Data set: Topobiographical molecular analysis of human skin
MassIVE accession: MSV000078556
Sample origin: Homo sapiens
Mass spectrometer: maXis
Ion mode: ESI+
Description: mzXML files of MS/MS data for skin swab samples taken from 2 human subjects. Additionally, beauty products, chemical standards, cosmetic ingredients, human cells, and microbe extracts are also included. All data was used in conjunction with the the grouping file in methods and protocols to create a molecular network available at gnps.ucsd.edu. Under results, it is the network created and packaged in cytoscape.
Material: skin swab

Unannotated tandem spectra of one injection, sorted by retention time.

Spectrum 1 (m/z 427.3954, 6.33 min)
Peak m/z|relative abundance
324.3261|100
325.3293|26

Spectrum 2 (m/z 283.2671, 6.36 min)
Peak m/z|relative abundance
97.1059|38
121.1060|44
127.1491|38
145.1023|40
149.1293|100
151.1019|40
153.1282|46
177.1704|72
195.2122|40
207.2077|40
240.2442|40
247.2433|44
249.2230|40
281.1337|40

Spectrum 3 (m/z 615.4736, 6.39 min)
Peak m/z|relative abundance
102.0676|6
118.0763|5
131.0730|5
133.0859|9
236.0899|5
266.1190|5
287.1324|5
319.2247|100
320.2269|31
381.2130|5
416.2594|5
597.4317|6
597.4849|5
613.3943|16

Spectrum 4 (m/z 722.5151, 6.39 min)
Peak m/z|relative abundance
121.0633|8
131.0719|9
133.0874|12
177.1148|7
178.1126|7
221.1416|7
265.1705|5
291.2333|8
316.2169|6
365.1431|6
379.1455|6
705.4780|15
706.4758|10
722.5062|100

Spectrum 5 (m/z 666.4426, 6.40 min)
Peak m/z|relative abundance
125.0005|13
145.1216|7
184.0741|86
185.0746|20
237.1360|7
353.1973|9
369.1688|16
370.1674|8
572.3588|7
661.4213|6
663.3359|7
663.4567|8
664.4540|7
666.4334|100

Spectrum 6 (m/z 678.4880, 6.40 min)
Peak m/z|relative abundance
118.0785|20
121.0677|20
319.2291|39
337.1009|26
362.2937|20
365.1343|52
379.1539|38
501.3111|22
535.3247|30
597.3292|20
659.3878|21
661.4616|100
662.4540|34
663.4581|28

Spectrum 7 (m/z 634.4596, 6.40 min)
Peak m/z|relative abundance
132.0742|9
133.0846|12
221.1400|11
244.1491|11
319.2249|49
337.1069|40
338.1094|15
340.1588|10
433.2345|10
464.2651|10
491.2866|12
617.4228|40
618.4349|19
634.4535|100

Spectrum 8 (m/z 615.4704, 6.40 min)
Peak m/z|relative abundance
103.0381|5
130.9775|6
133.0883|14
155.1049|6
159.0341|6
188.1034|7
209.1039|6
275.1612|6
319.2239|100
320.2281|24
321.2293|7
337.1069|7
484.3109|6
613.3983|8

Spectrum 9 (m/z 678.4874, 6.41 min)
Peak m/z|relative abundance
105.0722|5
109.1024|5
131.0708|5
133.0866|5
177.1157|5
255.1556|5
337.1053|9
353.1759|7
365.1355|17
369.1717|7
381.2599|7
661.4557|27
662.4535|23
678.4774|100

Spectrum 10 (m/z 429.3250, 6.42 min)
Peak m/z|relative abundance
105.0355|35
117.0933|26
121.0611|31
145.1025|28
151.1123|35
155.1024|31
170.1093|26
229.1163|26
232.1325|35
324.3268|100
333.2990|32
351.1604|28
384.1965|35
387.2460|29

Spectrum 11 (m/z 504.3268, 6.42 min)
Peak m/z|relative abundance
133.0872|7
151.1025|4
239.1481|8
242.0969|4
291.2329|7
359.2081|9
407.3373|100
408.3400|17
424.3616|46
425.3645|6
429.3184|5
485.3484|16
487.3463|6
502.3762|8

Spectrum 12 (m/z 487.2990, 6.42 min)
Peak m/z|relative abundance
133.0867|24
134.0879|5
151.1001|9
169.1961|6
177.1124|17
213.2221|8
221.1389|7
239.1489|31
363.4147|5
407.3357|100
408.3370|18
409.3429|7
485.2809|7
485.3398|12

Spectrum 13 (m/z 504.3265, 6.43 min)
Peak m/z|relative abundance
133.0866|13
177.1123|5
239.1483|7
257.2491|5
359.2034|10
407.3362|100
408.3414|23
424.3623|28
425.3647|6
485.3475|16
486.3527|5
502.3751|9

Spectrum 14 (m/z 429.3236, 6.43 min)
Peak m/z|relative abundance
133.0868|8
134.9779|5
135.1165|5
155.1072|6
199.1318|5
221.1411|9
227.0743|8
323.0731|6
324.3210|14
347.1961|5
373.1548|5
383.1737|5
384.3637|5
429.3197|100

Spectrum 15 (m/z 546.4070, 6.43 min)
Peak m/z|relative abundance
133.0855|23
147.0765|11
291.2325|15
292.2363|13
297.1669|13
317.2592|12
335.2555|15
372.2528|10
403.2336|37
404.2332|13
468.3896|12
529.3730|100
530.3752|37
531.3844|13

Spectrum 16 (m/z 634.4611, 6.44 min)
Peak m/z|relative abundance
133.0854|72
168.1055|23
193.1539|27
201.1287|23
210.1170|23
221.1354|30
291.2353|30
313.7432|24
337.1059|24
441.3452|26
454.3594|39
491.2849|24
617.4249|100
618.4337|27

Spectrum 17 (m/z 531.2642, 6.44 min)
Peak m/z|relative abundance
117.0695|10
166.0906|11
168.1055|13
177.1194|10
211.0922|9
295.6916|11
336.2773|11
363.2514|11
403.2359|19
452.3936|20
471.2951|11
529.0378|9
529.3687|20
531.2568|100

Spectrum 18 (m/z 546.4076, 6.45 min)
Peak m/z|relative abundance
121.0629|14
127.1501|13
133.0869|25
165.0904|11
177.1131|18
221.1426|11
222.1403|10
335.2562|12
403.2315|23
404.2376|13
451.3663|14
468.3837|22
529.3723|100
530.3748|32

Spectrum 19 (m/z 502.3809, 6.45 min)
Peak m/z|relative abundance
121.0679|9
165.0923|10
177.1130|11
221.1367|12
291.2295|17
359.2061|47
360.2132|12
407.3373|82
408.3360|22
424.3666|41
425.3620|11
485.3466|100
486.3535|48
502.3746|29

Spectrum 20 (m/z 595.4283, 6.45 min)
Peak m/z|relative abundance
133.0878|9
149.0592|32
159.1018|8
163.0788|10
341.1039|7
369.1353|16
517.3766|12
518.3765|9
579.2137|10
586.9011|32
587.4106|24
587.9148|8
589.3890|11
595.4213|100

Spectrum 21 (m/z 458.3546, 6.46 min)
Peak m/z|relative abundance
109.1044|8
121.0606|8
133.0863|18
157.1019|8
165.0919|14
177.1136|11
209.1175|11
247.2099|13
291.2307|20
315.1820|88
316.1851|36
441.3226|100
442.3216|29
443.3190|8

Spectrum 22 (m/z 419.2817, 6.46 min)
Peak m/z|relative abundance
105.0307|6
106.0383|4
127.1492|5
141.1171|5
163.0759|19
164.0764|4
185.1429|4
310.1371|5
318.2068|5
399.2903|4
401.2221|5
403.2968|4
417.1923|6
419.2757|100

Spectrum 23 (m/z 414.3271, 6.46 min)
Peak m/z|relative abundance
114.0667|6
121.0668|5
122.0716|5
133.0856|18
149.0954|5
151.0951|5
163.0764|6
165.0949|21
227.1277|9
249.1886|5
271.1534|100
272.1576|19
291.2386|6
397.2950|21

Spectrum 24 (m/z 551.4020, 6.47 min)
Peak m/z|relative abundance
133.0858|7
209.1919|4
451.3669|4
468.3896|26
469.3932|8
473.3452|100
474.3459|23
475.3483|5
542.8813|15
543.3828|9
545.3549|7
546.3596|5
551.3953|68

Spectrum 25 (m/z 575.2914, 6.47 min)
Peak m/z|relative abundance
133.0873|11
149.0594|4
163.0737|4
177.1106|8
221.1418|7
232.1320|4
257.2474|6
309.1985|5
455.3330|7
471.3325|5
564.8961|11
565.3980|5
567.3691|5
575.2836|100

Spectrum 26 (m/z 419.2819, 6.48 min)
Peak m/z|relative abundance
123.1151|6
135.0220|5
161.0993|6
163.0773|19
165.0624|7
166.0934|7
177.1085|7
180.9791|10
227.2424|7
275.0669|8
381.3105|6
402.9898|6
417.3477|6
419.2765|100

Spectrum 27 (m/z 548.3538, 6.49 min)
Peak m/z|relative abundance
133.0863|9
221.1384|15
301.2741|8
403.2357|10
451.3624|100
452.3641|26
468.3892|98
469.3897|23
470.4018|7
473.3405|12
529.3676|19
542.8838|7
543.8607|7
545.3384|9

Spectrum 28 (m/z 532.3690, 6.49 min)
Peak m/z|relative abundance
133.0856|29
177.1134|15
301.2717|15
436.7745|13
451.3603|43
452.3693|25
520.8683|61
521.3690|16
521.8700|12
523.3483|16
529.3833|91
529.8838|81
530.3840|37
532.3618|100

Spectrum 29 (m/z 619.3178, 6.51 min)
Peak m/z|relative abundance
142.9395|3
193.0462|1
195.0603|3
237.0705|2
239.0876|4
265.0993|2
283.1120|2
287.1456|2
319.2231|2
499.3600|16
500.3635|4
515.3539|3
539.3575|2
619.3096|100

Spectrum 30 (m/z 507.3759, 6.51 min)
Peak m/z|relative abundance
117.0933|6
133.0858|12
177.1125|8
313.7399|6
414.7604|6
415.2611|5
498.8545|39
499.3562|57
499.8600|14
501.3363|23
501.8382|15
505.3150|7
505.8683|6
507.3687|100

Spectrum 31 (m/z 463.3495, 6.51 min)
Peak m/z|relative abundance
133.0863|14
177.1117|8
301.2761|7
362.2210|11
362.7238|6
370.7332|11
373.2126|8
454.8294|100
455.3320|57
455.8300|17
456.3291|6
457.3077|49
457.8083|26
458.3062|11

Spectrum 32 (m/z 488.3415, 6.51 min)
Peak m/z|relative abundance
133.0861|15
221.1389|19
265.1659|13
301.2715|14
395.2285|16
476.8442|89
477.3445|80
477.8457|34
479.3202|66
479.8225|51
485.3547|100
485.8570|67
486.3567|25
488.3344|92

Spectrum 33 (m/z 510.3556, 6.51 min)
Peak m/z|relative abundance
133.0875|42
135.0450|26
232.1295|27
498.8583|63
499.3611|50
500.3488|26
501.3330|73
501.8344|67
502.3369|32
507.3329|55
507.3672|100
507.8709|100
508.3599|59
510.3494|56

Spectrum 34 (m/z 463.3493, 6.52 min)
Peak m/z|relative abundance
133.0858|10
177.1124|7
221.1404|6
301.2745|5
362.2205|9
370.7354|10
373.2133|7
446.3222|5
454.8302|100
455.3306|55
455.8296|13
457.3069|45
457.8078|24
458.3111|5

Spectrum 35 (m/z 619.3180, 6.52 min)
Peak m/z|relative abundance
133.0872|4
177.1123|5
239.0875|4
257.2470|7
265.1021|5
499.3599|16
500.3599|3
501.3711|4
539.4145|12
540.4176|6
541.4107|3
617.4271|5
617.4395|5
619.3122|100

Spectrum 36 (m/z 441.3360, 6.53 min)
Peak m/z|relative abundance
133.0867|8
257.2470|6
340.2094|7
340.7148|6
348.7219|10
351.2021|17
424.3052|10
425.3061|6
432.8162|100
433.3162|62
433.8143|11
435.2943|69
435.7961|23
441.3303|39

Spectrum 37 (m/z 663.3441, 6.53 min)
Peak m/z|relative abundance
142.9397|3
239.0867|3
310.1373|3
363.2488|4
365.1384|2
482.3831|3
499.3560|3
543.3863|26
544.3918|6
561.3953|3
563.3976|4
659.5115|4
660.5186|3
663.3367|100

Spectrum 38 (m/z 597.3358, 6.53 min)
Peak m/z|relative abundance
105.0342|21
133.0832|13
149.0608|27
163.0755|57
164.0750|15
193.0844|28
221.1145|16
341.1004|23
399.1451|11
415.2484|13
517.3704|100
518.3736|30
519.3787|13
595.3786|10

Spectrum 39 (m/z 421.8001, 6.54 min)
Peak m/z|relative abundance
133.0857|13
177.1103|13
221.1374|15
232.1302|9
329.1881|28
340.2109|11
410.8043|27
411.3041|25
411.8029|10
413.2816|100
413.7825|37
414.2841|13
419.3169|11
421.7944|45

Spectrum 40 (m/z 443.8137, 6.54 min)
Peak m/z|relative abundance
133.0847|14
177.1131|13
287.1813|11
340.2103|15
351.2028|32
432.8177|70
433.3183|39
433.8181|25
435.2941|100
435.7946|41
436.7929|12
441.3244|27
441.8314|19
443.8086|58

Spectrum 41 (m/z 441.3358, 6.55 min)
Peak m/z|relative abundance
133.0874|18
177.1123|13
239.1505|15
243.1532|12
348.7272|11
351.1995|13
421.3488|14
422.3615|14
432.8143|100
433.3170|42
433.8203|20
435.2937|64
435.7942|23
436.3002|12

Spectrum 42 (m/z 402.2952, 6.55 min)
Peak m/z|relative abundance
133.0851|72
155.0997|52
177.1135|100
199.1267|48
221.1385|33
307.1736|40
318.1972|87
318.6964|45
391.2702|57
391.7720|38
399.2504|36
399.7530|52
400.2593|30
400.3048|39

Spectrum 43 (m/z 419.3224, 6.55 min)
Peak m/z|relative abundance
177.1106|14
221.1392|15
232.1274|17
257.2469|14
318.1960|23
329.1862|23
329.6905|12
402.2935|15
410.8031|79
411.3028|46
411.8029|14
412.2993|14
413.2815|100
413.7831|29

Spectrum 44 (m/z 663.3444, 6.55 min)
Peak m/z|relative abundance
257.2503|5
287.1443|5
365.1395|7
482.3821|10
543.3904|18
544.3887|8
559.3705|5
563.4019|6
583.4434|17
584.4443|5
643.4880|5
659.5122|7
660.5159|7
663.3351|100

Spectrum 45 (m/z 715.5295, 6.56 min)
Peak m/z|relative abundance
117.0918|12
133.0866|43
161.1179|9
177.1123|45
213.2212|16
221.1400|24
257.2477|33
258.2503|10
265.1624|19
301.2750|33
309.1915|15
353.2151|13
547.3322|13
715.5211|100

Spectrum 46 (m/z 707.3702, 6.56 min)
Peak m/z|relative abundance
133.0870|4
239.0873|4
353.2201|4
587.4124|27
588.4143|8
605.4146|4
606.4291|11
607.4340|7
627.4659|8
628.4689|6
686.5119|5
703.5381|10
704.5492|6
707.3616|100

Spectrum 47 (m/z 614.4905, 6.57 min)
Peak m/z|relative abundance
133.0872|7
200.0899|6
221.1445|16
229.2428|6
240.7934|7
265.1625|9
266.1680|8
315.2936|7
319.2235|9
415.2518|17
597.4579|34
598.4566|18
599.4611|8
614.4843|100

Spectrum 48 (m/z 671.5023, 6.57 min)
Peak m/z|relative abundance
117.0922|12
133.0859|72
169.1932|16
177.1119|46
213.2228|21
221.1397|40
257.2491|45
265.1635|14
301.2729|44
309.1895|20
353.2170|12
503.3041|31
504.3084|10
671.4949|100

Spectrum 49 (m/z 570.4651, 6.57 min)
Peak m/z|relative abundance
113.1324|5
133.0858|12
177.1123|12
178.1153|4
183.2085|6
271.2689|9
315.2856|6
371.2280|8
377.2374|6
428.2543|4
538.3483|5
553.4301|53
554.4317|13
570.4585|100

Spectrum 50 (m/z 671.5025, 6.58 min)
Peak m/z|relative abundance
117.0916|11
133.0867|92
169.1965|10
177.1125|50
213.2208|15
221.1391|29
257.2476|53
265.1647|28
283.1747|10
301.2740|49
309.1920|17
353.2171|9
503.3053|16
671.4930|100

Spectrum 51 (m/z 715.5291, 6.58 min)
Peak m/z|relative abundance
89.0595|16
131.0686|12
133.0854|30
157.1197|11
177.1105|30
213.2236|16
215.1652|12
221.1380|21
257.2480|30
265.1658|19
301.2718|34
309.1894|13
331.2473|11
715.5225|100

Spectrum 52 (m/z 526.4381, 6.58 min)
Peak m/z|relative abundance
133.0862|26
177.1126|14
199.1265|12
221.1404|22
222.1435|11
265.1642|9
327.2011|50
328.2044|11
333.7197|8
507.3777|9
509.3412|9
509.4047|100
510.4064|67
511.4099|13

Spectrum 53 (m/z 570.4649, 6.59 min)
Peak m/z|relative abundance
113.1303|5
133.0857|7
139.0482|5
177.1131|14
221.1416|6
229.1857|5
240.1552|5
271.2626|8
368.8244|6
371.2269|12
372.2266|6
553.4320|76
554.4333|18
570.4586|100

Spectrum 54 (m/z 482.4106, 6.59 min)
Peak m/z|relative abundance
117.0912|8
133.0879|11
155.1025|7
177.1124|19
221.1389|16
227.2395|10
265.1772|7
283.1770|46
315.2903|13
361.1997|10
463.3642|7
465.3790|100
466.3767|23
482.4053|28

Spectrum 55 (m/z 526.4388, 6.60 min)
Peak m/z|relative abundance
133.0875|20
177.1126|15
240.1242|8
243.1547|15
265.1614|23
271.2607|17
309.1974|10
321.2499|14
327.1999|37
328.2059|16
476.8470|14
509.4034|100
510.4071|30
511.4097|9

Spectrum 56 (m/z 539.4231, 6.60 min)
Peak m/z|relative abundance
117.0933|19
133.0860|100
169.1969|30
177.1121|92
213.2220|30
221.1368|61
257.2486|67
258.2491|23
265.1662|26
301.2749|36
302.2732|17
371.2282|38
451.3644|17
495.3938|19

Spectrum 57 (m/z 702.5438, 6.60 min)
Peak m/z|relative abundance
113.0900|5
133.0881|6
177.1109|5
265.1653|6
271.2627|7
279.8920|5
413.2047|7
485.2914|5
503.3060|5
605.4247|5
647.2882|5
685.5093|13
686.5139|14
702.5354|100

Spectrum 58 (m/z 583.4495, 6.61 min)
Peak m/z|relative abundance
117.0911|13
133.0863|98
169.1958|20
177.1124|90
213.2217|28
221.1379|36
257.2477|71
258.2507|11
265.1651|25
301.2741|41
302.2797|9
309.1906|18
415.2532|32
583.4427|100

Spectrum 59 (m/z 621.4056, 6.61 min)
Peak m/z|relative abundance
133.0884|5
407.1793|5
436.3729|4
577.3691|5
578.3706|5
619.3163|5
619.4406|100
621.3968|82

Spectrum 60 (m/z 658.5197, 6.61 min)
Peak m/z|relative abundance
97.1041|15
133.0887|20
155.1024|15
183.2085|22
264.1770|15
272.2701|22
309.1895|17
315.2899|21
353.2118|21
365.1346|33
373.9046|16
459.2825|21
641.4855|100
642.4856|46

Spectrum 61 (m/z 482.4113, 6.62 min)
Peak m/z|relative abundance
133.0861|24
141.1661|7
177.1136|16
265.1649|10
272.2746|9
283.1769|66
284.1736|7
315.2853|12
349.0142|8
353.2350|7
361.2018|7
449.3327|7
465.3797|100
466.3785|19

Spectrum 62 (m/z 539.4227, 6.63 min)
Peak m/z|relative abundance
133.0866|100
169.1962|16
177.1132|70
178.1158|15
213.2215|18
221.1392|32
257.2482|54
265.1639|10
301.2731|34
302.2771|13
327.2011|11
371.2287|44
495.3927|9
539.4153|87

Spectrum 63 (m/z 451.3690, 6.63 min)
Peak m/z|relative abundance
117.0942|11
133.0871|100
134.0881|14
169.1965|18
177.1123|56
213.2224|32
221.1410|11
239.1502|25
257.2453|35
283.1768|63
301.2721|12
375.3258|12
407.3392|12
451.3643|79

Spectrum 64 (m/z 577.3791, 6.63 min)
Peak m/z|relative abundance
181.1584|4
195.1210|4
223.1106|5
232.1297|4
243.1438|4
263.1473|4
283.2630|10
290.2305|4
295.6989|4
331.1988|4
432.3705|4
557.8643|4
575.4142|59
577.3726|100

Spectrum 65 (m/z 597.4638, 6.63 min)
Peak m/z|relative abundance
115.1124|15
133.0872|25
173.1534|16
177.1121|19
221.1379|24
257.2496|19
265.1641|10
301.2726|12
309.1914|8
415.2496|17
416.2584|6
583.4409|100
584.4482|17
597.4564|9

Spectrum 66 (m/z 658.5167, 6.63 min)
Peak m/z|relative abundance
133.0869|6
177.1108|8
222.1495|4
255.2205|5
309.1954|6
330.2025|4
371.2377|4
399.2471|4
459.2845|11
473.2791|4
641.4857|38
642.4880|8
643.5042|5
658.5118|100

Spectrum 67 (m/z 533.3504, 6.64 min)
Peak m/z|relative abundance
108.0880|7
133.0916|9
215.0915|6
221.1341|7
283.1812|6
406.0486|7
428.2665|7
471.2480|6
486.8651|7
489.3014|8
507.2804|6
528.3846|7
531.3831|96
533.3456|100

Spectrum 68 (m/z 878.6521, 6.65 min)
Peak m/z|relative abundance
137.1091|6
165.1007|5
231.8600|5
353.2155|8
559.3816|5
647.2175|6
675.4124|5
700.8201|6
861.6141|7
871.0560|7
871.5490|5
872.5236|6
876.0919|5
878.6424|100

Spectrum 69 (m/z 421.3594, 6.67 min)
Peak m/z|relative abundance
133.0861|25
151.0967|5
177.1118|9
213.2230|8
239.1496|27
257.2473|12
301.2719|4
407.3360|100
408.3398|11

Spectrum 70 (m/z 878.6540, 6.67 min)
Peak m/z|relative abundance
117.0890|6
133.0874|7
292.1945|6
323.1091|6
329.2346|6
353.2460|7
385.2888|9
454.2315|7
513.3658|6
543.2580|7
745.1525|6
861.6403|8
862.6254|9
878.6425|100

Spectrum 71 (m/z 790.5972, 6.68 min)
Peak m/z|relative abundance
105.0314|2
117.0895|3
133.0884|4
221.1399|3
283.2642|4
315.2814|3
363.2441|2
451.2046|3
481.3532|2
671.3880|2
773.5585|9
774.5574|5
775.5683|2
790.5886|100

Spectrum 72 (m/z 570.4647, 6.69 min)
Peak m/z|relative abundance
117.0911|8
133.0836|8
177.1106|12
221.1407|9
230.1483|5
259.1567|5
262.1353|9
265.1631|5
271.2633|7
371.2264|19
509.4115|5
553.4312|67
554.4344|29
570.4572|100

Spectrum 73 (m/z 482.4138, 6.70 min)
Peak m/z|relative abundance
133.0864|26
161.0991|7
177.1118|19
183.2106|10
239.1471|7
243.1652|6
283.1755|57
284.1788|10
285.1784|7
315.2891|6
404.2230|13
465.3781|100
466.3831|39
482.4066|33

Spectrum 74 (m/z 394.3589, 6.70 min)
Peak m/z|relative abundance
113.1326|8
128.1532|8
133.0872|15
135.1143|8
183.2137|15
195.1225|100
196.1269|12
204.1712|8
205.1923|8
271.2616|15
296.1842|8
333.3020|9
377.3269|87
378.3270|44

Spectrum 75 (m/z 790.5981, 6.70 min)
Peak m/z|relative abundance
177.1092|11
183.2084|6
239.1692|8
271.2597|6
283.2580|13
389.2592|5
397.2430|6
441.2701|6
457.2260|9
469.2129|7
773.5645|6
774.5781|14
785.4948|5
790.5863|100

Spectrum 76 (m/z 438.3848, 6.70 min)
Peak m/z|relative abundance
133.0851|9
139.1489|6
149.0954|5
177.1454|6
195.1207|8
239.1489|100
240.1455|9
272.2678|9
315.2938|7
355.2824|76
356.2860|59
357.2915|16
421.3528|88
422.3522|38

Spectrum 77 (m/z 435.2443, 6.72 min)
Peak m/z|relative abundance
133.0871|10
239.1492|25
333.2972|4
355.2822|100
356.2854|25
357.2861|5
421.3514|25
422.3517|5
433.2925|4
435.2389|8

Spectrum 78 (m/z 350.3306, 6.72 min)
Peak m/z|relative abundance
109.1007|6
133.0878|7
151.0971|100
153.0983|7
183.2085|15
247.1622|9
264.2995|9
291.1690|10
305.2566|7
309.1785|9
331.2601|5
331.3012|7
333.2987|15
334.3016|6

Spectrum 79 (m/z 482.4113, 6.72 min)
Peak m/z|relative abundance
133.0868|15
177.1122|12
199.1262|10
221.1382|9
283.1744|47
284.1782|11
359.3156|6
399.3084|10
400.3143|12
404.2180|7
465.3778|100
466.3824|30
467.3810|6
482.4043|22

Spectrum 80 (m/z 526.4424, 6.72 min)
Peak m/z|relative abundance
133.0860|11
177.1126|23
195.1228|8
221.1414|9
239.1500|7
255.2320|17
265.1665|12
283.1772|12
315.2908|7
316.2874|7
327.2005|56
328.2054|23
509.4037|100
510.4076|29

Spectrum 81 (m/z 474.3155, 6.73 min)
Peak m/z|relative abundance
133.0841|7
163.0744|7
166.0887|7
177.1134|5
195.1228|23
210.1182|8
232.1308|8
271.2618|6
333.2966|5
373.2181|4
377.3257|100
378.3286|23
379.3367|7
394.3515|11

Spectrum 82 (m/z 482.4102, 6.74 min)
Peak m/z|relative abundance
127.1483|9
133.0855|43
177.1113|37
195.1236|10
221.1391|9
239.1523|13
283.1761|74
284.1777|15
399.3090|55
400.3129|37
465.3790|100
466.3811|32
467.3812|7
482.4068|36

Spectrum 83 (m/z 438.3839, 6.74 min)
Peak m/z|relative abundance
133.0855|32
138.1003|6
142.1670|5
146.0957|6
151.1006|6
177.1130|12
183.2101|8
185.2242|5
199.1235|6
239.1501|100
240.1514|19
355.2809|9
421.3523|95
422.3512|30

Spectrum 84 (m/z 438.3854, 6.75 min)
Peak m/z|relative abundance
133.0863|29
177.1138|14
183.2084|5
195.1245|7
221.1427|5
227.2349|5
239.1488|87
240.1534|11
377.3209|4
421.3536|100
422.3529|20
423.3626|7
438.3819|10

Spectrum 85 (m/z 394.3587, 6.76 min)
Peak m/z|relative abundance
113.1366|5
133.0872|31
137.1301|5
141.1094|4
149.0219|4
177.1126|21
195.1232|100
196.1262|7
197.1299|4
228.2445|4
330.2745|4
377.3254|61
378.3324|13

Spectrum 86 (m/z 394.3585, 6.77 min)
Peak m/z|relative abundance
133.0874|12
151.0981|4
183.2095|5
195.1229|100
196.1276|7
377.3258|55
378.3295|17

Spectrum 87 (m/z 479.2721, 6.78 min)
Peak m/z|relative abundance
133.0865|17
177.1107|10
183.2106|6
221.1390|4
227.2375|5
239.1547|7
283.1751|58
284.1815|6
315.2976|6
377.3260|6
399.3076|60
400.3116|12
465.3783|100
466.3804|11

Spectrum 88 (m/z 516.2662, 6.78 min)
Peak m/z|relative abundance
105.0334|26
177.0919|100
178.0954|17
377.1967|14
378.2001|6

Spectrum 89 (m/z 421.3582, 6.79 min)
Peak m/z|relative abundance
133.0862|53
139.0011|22
157.0143|21
185.0803|26
213.0784|18
217.0326|26
218.0415|16
239.1488|100
240.1519|14
255.2348|14
259.1540|26
297.1807|14
329.1602|17
361.2249|18

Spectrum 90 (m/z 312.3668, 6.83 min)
Peak m/z|relative abundance
91.0537|2
105.0315|2
106.0691|2
149.0603|10
149.8417|2
188.0734|2
189.1301|2
211.1733|2
248.1604|2
275.1625|2
295.2613|2
297.2623|2
310.7223|2
312.3631|100

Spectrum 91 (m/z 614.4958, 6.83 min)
Peak m/z|relative abundance
133.0861|13
175.0974|10
177.1119|10
183.2136|8
243.1281|8
271.2653|21
283.2623|21
309.1907|11
309.2787|9
315.2941|7
316.2868|12
415.2528|46
597.4573|100
598.4598|22
